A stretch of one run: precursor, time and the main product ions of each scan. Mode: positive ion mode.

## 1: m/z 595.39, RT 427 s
**big peaks** 595.27 / 595.37
**mid-size peaks** 142.06 / 163.02 / 167.07 / 186.08 / 215.08 / 253.10 / 273.99 / 280.08 / 288.89 / 293.09 / 313.21 / 340.33 / 347.16 / 349.19 / 396.85 / 431.26 / 457.22 / 474.32 / 498.31 / 516.68 / 533.32 / 539.65 / 548.54 / 550.75 / 572.69 / 593.33

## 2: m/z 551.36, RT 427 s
**big peaks** 551.36
**mid-size peaks** 113.06 / 127.04 / 137.07 / 173.08 / 208.04 / 215.10 / 218.93 / 222.89 / 242.10 / 243.11 / 271.17 / 296.33 / 314.86 / 345.24 / 357.14 / 364.00 / 395.37 / 429.89 / 479.29 / 487.37 / 493.26 / 518.77 / 529.39 / 529.44 / 549.36 / 551.45 / 551.53

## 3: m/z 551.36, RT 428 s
**big peaks** 551.36
**mid-size peaks** 80.93 / 111.12 / 121.11 / 122.07 / 158.96 / 161.14 / 179.06 / 188.07 / 199.10 / 205.05 / 215.08 / 223.29 / 227.01 / 277.14 / 303.89 / 308.28 / 325.21 / 357.15 / 387.01 / 397.10 / 408.25 / 417.26 / 425.22 / 465.26 / 516.88 / 549.38 / 551.65

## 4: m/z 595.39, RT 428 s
**big peaks** 267.00 / 268.98 / 295.09 / 307.18 / 379.23 / 499.01 / 509.21 / 595.38
**mid-size peaks** 170.09 / 195.13 / 199.11 / 235.13 / 254.96 / 255.20 / 262.90 / 301.17 / 311.13 / 348.13 / 348.22 / 362.85 / 379.28 / 381.19 / 384.74 / 426.01 / 463.00 / 492.34 / 556.58 / 592.56

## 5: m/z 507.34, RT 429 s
**big peaks** 505.33 / 507.33
**mid-size peaks** 112.05 / 127.04 / 183.10 / 195.93 / 207.10 / 222.91 / 238.67 / 275.12 / 312.04 / 312.12 / 324.86 / 371.17 / 372.16 / 373.26 / 379.21 / 389.21 / 401.19 / 419.34 / 422.24 / 460.78 / 463.48 / 464.35 / 486.15 / 500.16 / 507.04 / 507.40

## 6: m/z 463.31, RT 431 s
**big peaks** 463.30
**mid-size peaks** 186.08 / 191.02 / 192.01 / 193.69 / 195.10 / 223.10 / 263.16 / 271.12 / 337.15 / 349.13 / 378.31 / 379.21 / 381.15 / 401.31 / 419.17 / 422.13 / 463.38
**small peaks** 78.64 / 125.57 / 190.99 / 199.10 / 221.12 / 279.42 / 362.20 / 368.52 / 383.15 / 437.19

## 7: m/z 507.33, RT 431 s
**big peaks** 155.07 / 165.05 / 203.11 / 224.00 / 356.85 / 363.22 / 371.17 / 389.64 / 404.25 / 405.12 / 417.34 / 469.14 / 507.33 / 507.41
**mid-size peaks** 49.94 / 142.52 / 148.39 / 154.87 / 262.12 / 264.13 / 372.15 / 376.25 / 383.13 / 420.16 / 421.81 / 477.28 / 489.36 / 505.33

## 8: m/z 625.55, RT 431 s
**big peaks** 115.09 / 116.08 / 125.10 / 141.07 / 149.04 / 158.05 / 173.01 / 188.06 / 195.11 / 237.21 / 263.16 / 288.92 / 308.90 / 319.23 / 323.17 / 326.88 / 357.14 / 378.93 / 391.36 / 401.32 / 455.12 / 475.20 / 480.28 / 496.83 / 511.27 / 622.84 / 623.41 / 625.36

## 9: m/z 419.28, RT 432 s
**big peaks** 419.27
**mid-size peaks** 50.63 / 115.49 / 127.12 / 135.00 / 155.07 / 157.07 / 162.94 / 181.09 / 183.83 / 221.12 / 222.91 / 233.54 / 240.91 / 247.12 / 265.12 / 277.18 / 284.87 / 292.12 / 293.13 / 299.25 / 300.30 / 334.07 / 335.19 / 361.30 / 362.22 / 375.19 / 399.16

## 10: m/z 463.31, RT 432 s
**big peaks** 137.10 / 193.08 / 203.05 / 203.08 / 219.14 / 419.17 / 463.25 / 463.30
**mid-size peaks** 56.81 / 65.54 / 132.90 / 161.71 / 163.07 / 217.07 / 227.02 / 237.11 / 242.97 / 258.98 / 291.02 / 291.99 / 295.06 / 315.19 / 331.82 / 365.14 / 378.20 / 425.22 / 437.21 / 460.31

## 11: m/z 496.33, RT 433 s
**big peaks** 59.16 / 101.06 / 137.09 / 153.51 / 158.96 / 158.98 / 203.14 / 223.07 / 237.14 / 251.16 / 256.21 / 306.25 / 307.20 / 309.83 / 315.20 / 322.22 / 349.54 / 357.16 / 358.16 / 360.91 / 374.24 / 405.16 / 409.76 / 420.17 / 433.29 / 459.39 / 496.32 / 496.41

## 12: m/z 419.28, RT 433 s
**big peaks** 181.31 / 360.86 / 417.25 / 419.28
**mid-size peaks** 115.96 / 127.98 / 165.09 / 167.12 / 174.91 / 189.97 / 191.11 / 203.04 / 226.72 / 276.22 / 303.89 / 319.24 / 322.21 / 325.86 / 326.88 / 330.21 / 335.18 / 349.17 / 352.19 / 361.28 / 395.08 / 417.30 / 418.94 / 419.33

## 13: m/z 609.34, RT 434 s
**big peaks** 607.47 / 609.34
**mid-size peaks** 87.20 / 116.09 / 155.08 / 195.10 / 217.19 / 224.91 / 226.95 / 240.10 / 249.14 / 250.16 / 251.12 / 305.31 / 333.30 / 359.26 / 380.80 / 401.71 / 410.82 / 435.28 / 438.48 / 468.78 / 477.25 / 538.00 / 562.31 / 567.16 / 606.36 / 607.39

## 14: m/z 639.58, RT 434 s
**big peaks** 115.09 / 116.08 / 116.08 / 121.10 / 133.10 / 141.08 / 169.05 / 197.08 / 207.24 / 220.92 / 222.89 / 247.65 / 277.14 / 292.31 / 305.21 / 337.10 / 352.32 / 363.13 / 365.31 / 371.17 / 371.34 / 372.19 / 384.34 / 413.29 / 416.86 / 435.83 / 516.27 / 637.16

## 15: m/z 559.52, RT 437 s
**big peaks** 139.96 / 239.08 / 358.18 / 369.68 / 387.22 / 495.36 / 557.40 / 559.51 / 559.87
**mid-size peaks** 149.04 / 163.12 / 183.08 / 222.90 / 226.95 / 244.14 / 263.13 / 265.71 / 280.91 / 291.15 / 300.11 / 305.14 / 323.10 / 345.18 / 505.30 / 517.18 / 525.38 / 556.56 / 557.44

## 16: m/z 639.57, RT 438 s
**big peaks** 89.32 / 89.83 / 115.09 / 116.07 / 157.10 / 169.08 / 211.10 / 283.03 / 347.31 / 371.17 / 383.33 / 391.83 / 468.35 / 506.39 / 631.34
**mid-size peaks** 137.13 / 141.10 / 159.70 / 261.16 / 304.18 / 305.16 / 357.15 / 365.24 / 453.30 / 461.86 / 507.28 / 615.35 / 639.58

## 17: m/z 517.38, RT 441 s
**big peaks** 515.43 / 517.36
**mid-size peaks** 133.11 / 158.98 / 237.08 / 263.12 / 263.15 / 264.53 / 296.87 / 298.04 / 309.18 / 331.19 / 341.57 / 371.18 / 378.89 / 385.18 / 400.83 / 403.27 / 417.33 / 452.20 / 455.33 / 464.60 / 471.31 / 474.18 / 513.33 / 515.28 / 515.33 / 515.36

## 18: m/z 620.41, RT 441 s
**big peaks** 328.33 / 620.41
**mid-size peaks** 124.06 / 158.96 / 161.13 / 164.08 / 226.95 / 251.12 / 273.14 / 281.21 / 292.17 / 314.27 / 323.21 / 330.92 / 351.22 / 407.17 / 460.82 / 466.83 / 469.24 / 477.28 / 493.30 / 494.76 / 501.42 / 526.31 / 543.47 / 575.50 / 620.50 / 620.72

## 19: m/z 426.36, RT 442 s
**big peaks** 133.05 / 149.04 / 167.06
**mid-size peaks** 58.56 / 64.20 / 126.90 / 130.56 / 131.03 / 134.05 / 150.05 / 151.04 / 168.05 / 190.07 / 215.09 / 268.69 / 305.92 / 358.20
**small peaks** 62.70 / 63.76 / 86.99 / 92.30 / 123.05 / 137.09 / 239.17 / 241.92 / 288.85 / 288.92 / 365.14

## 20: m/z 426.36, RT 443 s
**big peaks** 133.05 / 149.04 / 167.06
**mid-size peaks** 49.96 / 54.06 / 55.39 / 62.76 / 69.45 / 70.07 / 134.06 / 143.77 / 149.81 / 151.02 / 167.08 / 168.06 / 169.03 / 237.19 / 274.41 / 291.07 / 293.09 / 385.26 / 413.54
**small peaks** 85.70 / 135.05 / 150.04 / 256.26 / 276.99 / 301.15

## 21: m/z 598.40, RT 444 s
**big peaks** 115.08 / 116.88 / 168.07 / 175.15 / 190.00 / 238.97 / 262.92 / 299.28 / 333.15 / 334.86 / 372.15 / 389.29 / 526.34 / 596.51 / 598.40 / 598.48
**mid-size peaks** 206.25 / 207.56 / 237.10 / 262.47 / 300.12 / 309.20 / 323.02 / 360.29 / 451.28 / 459.31 / 527.15 / 595.46

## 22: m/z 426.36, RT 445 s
**big peaks** 133.05 / 149.05
**mid-size peaks** 93.61 / 105.38 / 105.66 / 111.49 / 135.05 / 135.07 / 137.78 / 144.71 / 150.05 / 152.52 / 159.61 / 167.06 / 169.03 / 171.07 / 175.01 / 179.06 / 248.01 / 273.11 / 280.19 / 309.28 / 321.13 / 359.25
**small peaks** 116.04 / 149.13 / 320.85 / 356.03

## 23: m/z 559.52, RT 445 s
**big peaks** 90.98 / 130.71 / 162.18 / 216.92 / 223.07 / 234.58 / 240.88 / 242.92 / 257.07 / 276.17 / 332.23 / 356.12 / 372.85 / 373.22 / 389.26 / 413.20 / 413.29 / 414.27 / 459.27 / 503.27 / 503.30 / 516.34 / 557.35 / 557.47 / 557.52 / 559.42 / 559.46 / 559.52

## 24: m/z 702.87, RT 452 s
**big peaks** 226.95 / 700.51
**mid-size peaks** 125.11 / 163.14 / 164.09 / 193.08 / 226.44 / 240.91 / 241.16 / 269.25 / 294.94 / 310.30 / 331.88 / 357.09 / 377.25 / 416.81 / 443.61 / 464.81 / 487.23 / 489.32 / 561.27 / 574.45 / 613.47 / 643.53 / 663.96 / 665.95 / 669.61 / 703.26

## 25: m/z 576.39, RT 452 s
**big peaks** 115.42 / 153.06 / 181.08 / 192.02 / 222.91 / 223.09 / 233.16 / 251.09 / 259.46 / 260.85 / 280.92 / 293.08 / 293.14 / 299.27 / 344.84 / 371.16 / 372.18 / 387.27 / 401.34 / 441.31 / 447.26 / 490.29 / 528.39 / 557.38 / 566.86 / 572.83 / 573.40 / 576.38

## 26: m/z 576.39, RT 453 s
**big peaks** 95.08 / 98.06 / 111.11 / 167.11 / 175.10 / 179.10 / 199.09 / 233.17 / 251.11 / 304.17 / 312.86 / 320.90 / 335.16 / 338.29 / 371.17 / 372.17 / 373.18 / 487.36 / 488.43 / 515.42 / 516.38 / 519.40 / 529.90 / 547.35 / 572.95 / 574.40 / 576.38 / 576.41

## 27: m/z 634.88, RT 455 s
**big peaks** 158.96 / 226.95 / 352.30 / 372.16 / 591.43 / 598.40
**mid-size peaks** 121.06 / 129.20 / 150.10 / 233.12 / 251.13 / 281.20 / 293.12 / 311.31 / 332.91 / 351.33 / 381.27 / 383.33 / 420.86 / 442.82 / 463.29 / 487.31 / 510.87 / 537.32 / 615.64 / 619.38 / 628.73 / 634.74

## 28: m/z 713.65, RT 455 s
**big peaks** 45.41 / 54.78 / 193.07 / 209.05 / 224.07 / 235.13 / 259.19 / 262.90 / 306.44 / 307.02 / 325.29 / 350.87 / 355.07 / 365.15 / 399.63 / 425.22 / 440.17 / 524.11 / 656.37 / 679.43 / 710.47 / 711.40 / 713.44 / 713.47 / 713.56
**mid-size peaks** 171.68 / 211.06 / 221.11

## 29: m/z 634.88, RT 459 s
**big peaks** 109.10 / 158.97 / 179.07 / 226.95 / 227.96 / 308.30 / 631.73
**mid-size peaks** 90.98 / 146.20 / 151.15 / 153.09 / 154.19 / 193.08 / 233.17 / 239.16 / 240.92 / 306.26 / 327.24 / 405.31 / 438.27 / 465.27 / 474.24 / 543.47 / 557.31 / 581.36 / 614.49 / 632.65 / 634.49

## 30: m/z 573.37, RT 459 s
**big peaks** 74.79 / 97.38 / 106.96 / 163.00 / 170.97 / 178.99 / 182.49 / 204.92 / 210.04 / 221.11 / 233.12 / 271.03 / 293.17 / 330.89 / 344.87 / 371.16 / 381.24 / 443.33 / 486.40 / 515.36 / 522.84 / 556.46 / 570.89 / 571.36 / 571.47 / 573.34 / 573.38 / 573.50

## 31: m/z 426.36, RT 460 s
**big peaks** 133.05 / 149.05 / 150.05 / 167.05 / 169.06
**mid-size peaks** 49.31 / 49.45 / 57.36 / 61.41 / 69.59 / 70.05 / 82.22 / 99.79 / 108.03 / 113.03 / 115.04 / 126.23 / 140.96 / 148.88 / 151.04 / 151.06 / 153.02 / 168.06 / 220.93 / 311.30 / 351.22 / 357.15 / 361.17

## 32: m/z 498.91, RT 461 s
**big peaks** 123.08 / 147.17 / 155.12 / 158.97 / 161.11 / 184.07 / 210.06 / 222.08 / 226.94 / 229.08 / 259.91 / 274.88 / 303.18 / 333.27 / 373.95 / 433.26 / 461.38 / 469.35 / 496.83 / 497.28 / 497.33 / 499.25
**mid-size peaks** 235.09 / 322.85 / 355.21 / 357.14 / 357.25 / 433.20

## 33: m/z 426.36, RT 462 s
**big peaks** 149.05 / 167.06
**mid-size peaks** 90.07 / 133.05 / 134.05 / 150.05 / 151.02 / 151.05 / 169.05 / 220.93
**small peaks** 45.05 / 49.62 / 55.75 / 84.98 / 95.55 / 107.09 / 108.44 / 117.02 / 119.49 / 128.54 / 146.35 / 152.04 / 154.71 / 185.11 / 186.05 / 197.09 / 237.46 / 253.14

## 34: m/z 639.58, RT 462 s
**big peaks** 50.68 / 55.27 / 71.40 / 115.09 / 119.03 / 129.08 / 142.95 / 149.05 / 157.12 / 158.96 / 167.11 / 207.10 / 209.19 / 220.75 / 225.55 / 233.14 / 283.26 / 307.23 / 333.33 / 348.30 / 351.30 / 353.32 / 365.32 / 372.33 / 384.32 / 415.37 / 613.72 / 636.57

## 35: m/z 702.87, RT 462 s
**big peaks** 158.96 / 226.95 / 362.92
**mid-size peaks** 48.81 / 95.29 / 101.17 / 149.05 / 158.98 / 173.13 / 210.11 / 218.94 / 226.98 / 292.90 / 308.18 / 311.15 / 319.18 / 363.29 / 375.24 / 408.25 / 447.17 / 471.96 / 485.37 / 510.26 / 533.34 / 570.23 / 601.02 / 671.95 / 702.77

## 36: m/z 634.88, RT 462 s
**big peaks** 83.38 / 111.12 / 137.07 / 158.96 / 210.16 / 226.95 / 333.16 / 363.25 / 383.35 / 402.31 / 428.99 / 534.35 / 609.72 / 632.47 / 633.16
**mid-size peaks** 125.13 / 158.98 / 192.10 / 236.13 / 294.15 / 310.32 / 445.28 / 447.35 / 507.23 / 517.40 / 545.28 / 598.38 / 631.58

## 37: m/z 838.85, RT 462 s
**big peaks** 226.95 / 362.92
**mid-size peaks** 90.98 / 100.12 / 138.43 / 158.96 / 159.96 / 162.03 / 169.23 / 186.13 / 233.18 / 257.08 / 279.16 / 294.94 / 314.15 / 325.09 / 335.52 / 353.85 / 359.26 / 416.37 / 430.91 / 489.27 / 495.37 / 555.77 / 565.12 / 669.02 / 751.71 / 781.18

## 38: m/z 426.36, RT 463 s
**big peaks** 133.05 / 149.04 / 150.04 / 167.05
**mid-size peaks** 46.06 / 48.36 / 52.31 / 58.65 / 59.57 / 66.76 / 69.47 / 70.86 / 99.72 / 112.99 / 122.45 / 134.05 / 135.05 / 150.06 / 151.04 / 152.06 / 168.06 / 169.05 / 171.00 / 267.12 / 288.93 / 317.20 / 366.34 / 404.11

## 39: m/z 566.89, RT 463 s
**big peaks** 75.51 / 96.64 / 107.05 / 133.06 / 158.96 / 181.16 / 193.07 / 207.04 / 223.07 / 226.95 / 227.96 / 264.16 / 264.27 / 282.28 / 293.24 / 311.23 / 336.18 / 363.90 / 434.90 / 532.35 / 544.37 / 563.47 / 564.33 / 564.40 / 565.35 / 566.62 / 566.85 / 567.20

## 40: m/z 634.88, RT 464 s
**big peaks** 115.09 / 158.96 / 226.95
**mid-size peaks** 45.94 / 61.94 / 95.10 / 99.52 / 132.97 / 139.15 / 159.99 / 235.20 / 235.50 / 239.24 / 282.29 / 321.18 / 323.27 / 324.87 / 365.34 / 366.30 / 371.15 / 421.24 / 450.94 / 563.46 / 564.42 / 575.16 / 598.89 / 631.32 / 632.34

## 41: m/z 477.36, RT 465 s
**big peaks** 135.00 / 207.07 / 223.06 / 224.06
**mid-size peaks** 106.50 / 123.04 / 130.16 / 144.93 / 169.09 / 189.22 / 192.80 / 195.09 / 208.07 / 220.11 / 225.11 / 226.07 / 241.08 / 291.12 / 364.29 / 366.22 / 372.30 / 418.40 / 419.36 / 421.23 / 453.56 / 461.20 / 461.28 / 477.27

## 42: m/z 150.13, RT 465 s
**big peaks** 133.08 / 135.11
**mid-size peaks** 60.78 / 106.06 / 110.91 / 120.10 / 134.09

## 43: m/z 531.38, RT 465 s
**big peaks** 82.45 / 91.26 / 96.93 / 117.56 / 133.08 / 149.04 / 158.97 / 162.94 / 165.09 / 179.02 / 191.74 / 192.14 / 224.06 / 226.95 / 250.19 / 259.16 / 287.14 / 327.21 / 361.30 / 406.23 / 473.35 / 473.41 / 488.31 / 491.45 / 523.93 / 531.37 / 531.43 / 531.70

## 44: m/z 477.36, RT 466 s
**big peaks** 128.20 / 137.14 / 170.03 / 207.07 / 223.06 / 224.07 / 225.05 / 475.33
**mid-size peaks** 67.82 / 88.85 / 96.04 / 112.80 / 135.00 / 135.01 / 142.01 / 146.90 / 180.22 / 192.36 / 193.02 / 208.06 / 208.95 / 225.69 / 230.93 / 276.23 / 279.11 / 373.34 / 431.37 / 477.31

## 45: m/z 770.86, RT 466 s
**big peaks** 158.97 / 226.95
**mid-size peaks** 71.50 / 73.07 / 96.29 / 117.19 / 128.96 / 138.10 / 175.13 / 197.70 / 222.90 / 226.99 / 228.96 / 232.89 / 242.93 / 271.70 / 272.85 / 294.93 / 359.23 / 362.93 / 371.17 / 485.84 / 496.31 / 520.28 / 557.43 / 726.19 / 770.58 / 771.10

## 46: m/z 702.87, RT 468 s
**big peaks** 158.96 / 226.95 / 227.95
**mid-size peaks** 51.33 / 54.11 / 90.98 / 134.13 / 161.14 / 253.10 / 255.16 / 313.22 / 321.17 / 353.13 / 363.23 / 370.88 / 429.27 / 430.90 / 431.26 / 454.79 / 473.39 / 497.42 / 516.83 / 536.86 / 555.39 / 666.88 / 699.97 / 700.53 / 702.69

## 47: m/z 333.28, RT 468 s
**big peaks** 109.03 / 122.09 / 192.08 / 201.13 / 249.20 / 275.17 / 303.19 / 322.46 / 331.21 / 331.24 / 333.19
**mid-size peaks** 198.13 / 252.77
**small peaks** 65.55

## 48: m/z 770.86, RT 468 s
**big peaks** 226.95 / 362.94
**mid-size peaks** 67.97 / 117.09 / 158.97 / 159.96 / 172.17 / 176.14 / 177.09 / 193.09 / 213.11 / 227.95 / 269.04 / 280.91 / 287.09 / 294.93 / 315.23 / 346.80 / 371.18 / 391.24 / 430.93 / 456.86 / 461.38 / 543.41 / 699.42 / 745.86 / 757.99 / 771.19

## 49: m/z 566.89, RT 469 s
**big peaks** 158.97 / 226.95 / 447.38
**mid-size peaks** 74.40 / 90.98 / 123.04 / 155.90 / 178.96 / 193.06 / 193.08 / 215.12 / 233.11 / 244.90 / 252.90 / 265.18 / 298.33 / 307.14 / 363.85 / 399.24 / 429.31 / 430.91 / 437.70 / 484.40 / 536.79 / 547.36 / 563.36 / 565.11 / 566.55

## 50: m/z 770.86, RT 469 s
**big peaks** 158.97 / 226.95 / 362.93
**mid-size peaks** 79.64 / 111.25 / 129.01 / 158.77 / 225.03 / 227.96 / 230.93 / 303.11 / 308.91 / 330.79 / 361.08 / 366.96 / 370.86 / 383.14 / 439.72 / 459.37 / 459.43 / 543.78 / 553.44 / 619.38 / 651.73 / 657.39 / 667.44 / 680.77 / 753.37

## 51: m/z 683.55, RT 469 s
**big peaks** 61.95 / 149.04 / 161.11 / 180.11 / 201.09 / 226.95 / 236.33 / 332.90 / 359.03 / 371.16 / 371.22 / 371.74 / 413.28 / 421.68 / 479.95 / 524.23 / 545.24 / 549.32 / 556.35 / 574.38 / 583.47 / 597.32 / 650.41 / 663.74 / 680.48 / 681.39 / 681.42 / 683.55

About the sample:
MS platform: maXis
This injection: run type: blank
Data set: ICBG Stuffs Upload
MassIVE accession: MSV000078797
